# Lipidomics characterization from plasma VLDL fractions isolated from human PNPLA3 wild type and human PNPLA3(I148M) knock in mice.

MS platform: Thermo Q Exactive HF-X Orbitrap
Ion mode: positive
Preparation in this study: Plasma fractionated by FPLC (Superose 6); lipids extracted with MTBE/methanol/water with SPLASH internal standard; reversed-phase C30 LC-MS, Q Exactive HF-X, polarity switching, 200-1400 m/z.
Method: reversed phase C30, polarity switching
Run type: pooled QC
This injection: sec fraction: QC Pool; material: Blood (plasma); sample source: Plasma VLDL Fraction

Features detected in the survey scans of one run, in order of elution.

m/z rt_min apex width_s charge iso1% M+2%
438.3362 22.82 2.5e5 8 - - -
638.6279 22.82 2.5e5 48 - - -
549.5385 22.82 2.4e5 34 - - -
294.1552 22.82 2.4e5 51 - - -
571.4616 22.82 2.1e5 169 - - -
446.3419 22.82 2.0e5 10 - - -
549.4820 22.82 1.7e5 13 - - -
207.2109 22.82 1.7e5 5 - - -
664.4575 22.83 8.0e5 10 - - -
303.1801 22.83 7.9e5 10 - - -
236.1870 22.83 6.7e5 15 - - -
395.3506 22.83 6.3e5 217 - - -
293.2334 22.83 6.2e5 383 - - -
960.8967 22.83 5.8e5 9 1 66 -
419.3156 22.83 4.6e5 9 - - -
261.2423 22.83 4.5e5 9 - - -
336.3258 22.83 3.9e5 96 - - -
420.3319 22.83 3.1e5 13 - - -
233.1537 22.83 2.3e5 5 - - -
360.1807 22.83 2.2e5 6 - - -
400.3216 22.83 1.9e5 7 - - -
238.1914 22.83 1.8e5 7 - - -
225.2074 22.83 1.8e5 25 - - -
352.3209 22.85 4.9e5 113 - - -
212.1951 22.86 1.8e5 8 - - -
838.8233 22.88 8.2e5 6 1 65 -
409.2549 22.88 3.1e5 73 - - -
894.8494 22.88 2.6e5 6 1 60 -
946.8802 22.88 2.2e5 5 - - -
335.9782 22.88 1.8e5 38 - - -
752.5213 22.89 2.6e5 146 - - -
546.2855 22.91 3.9e5 150 - - -
993.0675 22.91 2.0e5 12 - - -
875.7556 22.95 1.8e5 43 - - -
1126.1216 22.95 1.7e5 50 1 107 -
304.1212 22.95 1.7e5 11 - - -
934.8801 22.97 6.2e5 11 1 66 -
248.1242 22.97 2.1e5 244 - - -
255.1062 22.98 1.1e6 148 - - -
383.3672 22.98 4.2e5 7 - - -
373.1832 22.98 2.2e5 149 - - -
266.1475 22.98 2.0e5 228 - - -
642.6194 23.02 6.0e5 5 1 45 -
213.0982 23.04 3.1e5 153 - - -
746.6601 23.04 2.6e5 38 - - -
430.3643 23.04 1.8e5 82 - - -
966.8854 23.05 2.7e5 5 - - -
945.9044 23.05 1.7e5 5 - - -
421.3647 23.05 1.7e5 59 - - -
361.0335 23.05 1.7e5 11 - - -
918.8858 23.11 9.0e5 9 1 60 24
908.8643 23.11 5.4e5 8 1 60 -
960.8966 23.11 2.6e5 7 1 66 -
686.4393 23.11 1.8e5 15 - - -
323.1826 23.14 1.7e5 26 - - -
730.6583 23.20 1.8e5 7 - - -
944.9015 23.22 3.3e5 9 1 70 -
964.9110 23.22 2.6e5 132 - - -
231.1200 23.24 1.8e5 9 - - -
897.8247 23.26 2.0e5 8 - - -
239.0802 23.27 2.0e5 139 - - -
319.1725 23.29 3.8e5 291 - - -
369.3514 23.30 7.0e5 9 - - -
993.0679 23.33 1.7e5 16 - - -
320.1466 23.33 1.7e5 8 - - -
918.8861 23.38 3.7e5 7 1 67 -
668.6178 23.38 1.8e5 93 - - -
866.8540 23.39 7.6e5 6 1 61 21
512.3012 23.39 3.2e5 226 - - -
743.6778 23.41 2.2e5 13 1 75 -
333.1881 23.42 4.1e5 202 - - -
309.1305 23.42 2.3e5 177 - - -
432.2806 23.42 1.9e5 49 - - -
320.2558 23.45 2.0e5 143 - - -
212.1394 23.45 1.7e5 7 - - -
254.0941 23.47 5.2e5 240 - - -
1155.1559 23.48 1.8e5 15 - - -
252.1086 23.49 1.8e5 24 - - -
335.2189 23.49 1.8e5 48 - - -
341.2299 23.49 1.7e5 29 - - -
406.3291 23.51 4.2e5 146 - - -
962.9123 23.51 1.9e5 12 - - -
308.2431 23.57 2.3e5 149 - - -
272.1547 23.58 3.4e5 138 - - -
217.1198 23.58 1.9e5 50 - - -
801.4945 23.60 1.8e5 7 - - -
204.1240 23.60 1.8e5 54 - - -
946.9169 23.61 3.7e5 8 1 77 47
1127.1247 23.64 1.7e5 30 - - -
269.0646 23.66 3.6e5 193 - - -
309.1534 23.66 1.8e5 25 - - -
365.1923 23.66 1.7e5 58 - - -
281.1355 23.67 5.1e5 413 - - -
304.1211 23.67 2.1e5 74 - - -
496.3848 23.67 1.7e5 55 - - -
266.1965 23.68 2.1e5 90 - - -
438.2277 23.73 2.6e5 198 - - -
920.9009 23.74 5.1e5 11 1 82 -
735.6380 23.76 1.8e5 17 - - -
483.2720 23.77 2.3e5 116 - - -
542.4267 23.77 2.1e5 115 - - -
277.2021 23.77 1.8e5 11 - - -
224.1501 23.77 1.7e5 37 - - -
276.1067 23.79 4.3e5 175 - - -
275.1465 23.79 1.8e5 13 - - -
293.1723 23.79 1.8e5 19 - - -
743.6780 23.79 1.7e5 13 - - -
212.1758 23.79 1.7e5 33 - - -
281.2335 23.80 2.0e5 6 - - -
1042.0272 23.80 1.9e5 72 - - -
453.3254 23.80 1.8e5 18 - - -
341.1569 23.83 2.4e5 147 - - -
210.0850 23.83 2.1e5 143 - - -
1021.0987 23.83 1.8e5 56 - - -
349.2345 23.84 1.8e5 10 - - -
215.1755 23.89 2.5e5 148 - - -
228.1457 23.89 1.8e5 53 - - -
278.2690 23.90 1.9e5 59 - - -
219.1450 23.92 2.8e5 137 - - -
248.1120 23.92 2.6e5 147 - - -
216.1457 23.92 1.7e5 26 - - -
283.2243 23.93 3.6e5 133 - - -
759.6733 23.93 2.8e5 178 - - -
787.6878 23.93 1.8e5 11 - - -
250.1777 23.95 9.2e5 146 - - -
739.5722 23.95 4.7e5 116 - - -
231.1201 23.96 2.1e5 42 - - -
735.6381 23.96 1.7e5 22 - - -
263.0815 23.98 1.8e5 79 - - -
224.8600 23.98 1.8e5 43 - - -
311.1827 23.98 1.8e5 57 - - -
432.2805 23.98 1.8e5 16 - - -
1007.8643 23.99 3.8e5 133 - - -
894.8848 23.99 3.7e5 7 1 56 -
751.6329 23.99 2.7e5 105 - - -
214.1802 23.99 1.8e5 4 - - -
283.1873 23.99 1.8e5 38 - - -
369.3503 24.01 2.0e5 12 - - -
229.1048 24.01 1.9e5 30 - - -
209.1648 24.02 1.9e5 66 - - -
215.0791 24.04 4.7e5 146 - - -
321.2643 24.04 1.7e5 46 - - -
265.1269 24.06 2.4e5 143 - - -
1126.1213 24.06 1.9e5 31 - - -
222.1348 24.06 1.7e5 80 - - -
340.3323 24.08 2.4e5 194 - - -
341.2297 24.08 1.8e5 22 - - -
293.2085 24.09 1.8e5 24 - - -
518.2600 24.11 1.8e5 78 - - -
985.8840 24.12 6.8e5 212 - - -
443.1830 24.12 4.9e5 136 - - -
287.1466 24.12 2.6e5 114 - - -
337.2342 24.12 2.0e5 76 - - -
278.1601 24.14 1.8e5 47 - - -
227.1002 24.15 3.7e5 146 - - -
350.2663 24.15 3.6e5 145 - - -
309.1534 24.17 1.8e5 11 - - -
551.2408 24.18 3.2e5 134 - - -
432.2382 24.18 1.8e5 109 - - -
1070.0586 24.20 2.6e5 174 - - -
261.1961 24.20 1.8e5 69 - - -
204.1595 24.22 2.1e5 98 - - -
1043.0309 24.25 1.9e5 18 - - -
989.8624 24.28 2.7e5 131 - - -
787.6879 24.28 1.9e5 33 - - -
744.6743 24.30 2.1e5 72 - - -
270.1424 24.33 2.3e5 145 - - -
279.1063 24.34 3.7e5 216 - - -
288.2533 24.34 1.8e5 7 - - -
251.1253 24.36 1.8e5 91 - - -
993.0678 24.36 1.7e5 27 - - -
685.4362 24.37 3.7e5 145 - - -
705.5910 24.37 3.1e5 86 - - -
409.1982 24.37 2.4e5 143 - - -
266.1728 24.39 3.2e5 131 - - -
986.8898 24.39 3.2e5 124 - - -
331.2092 24.39 2.4e5 137 - - -
667.6627 24.39 1.9e5 140 - - -
275.1466 24.39 1.8e5 55 - - -
285.1308 24.40 9.2e5 153 - - -
722.5894 24.41 5.1e5 146 - - -
786.6844 24.41 4.5e5 97 - - -
343.2457 24.41 2.0e5 149 - - -
432.2806 24.41 2.0e5 21 - - -
378.3213 24.41 1.8e5 16 - - -
761.6710 24.43 2.8e5 97 - - -
335.9782 24.43 1.9e5 54 - - -
547.2887 24.43 1.8e5 27 - - -
392.3134 24.47 3.7e5 145 - - -
390.2979 24.47 2.5e5 144 - - -
293.2087 24.47 1.8e5 17 - - -
1042.0273 24.49 2.1e5 67 - - -
685.2041 24.49 1.7e5 4 - - -
339.1390 24.50 4.5e5 219 - - -
286.2376 24.50 2.1e5 72 - - -
310.2351 24.52 6.1e5 146 - - -
726.6115 24.52 2.9e5 133 - - -
234.0973 24.55 8.2e5 261 - - -
637.6248 24.55 2.2e5 73 - - -
705.6388 24.60 6.2e5 137 - - -
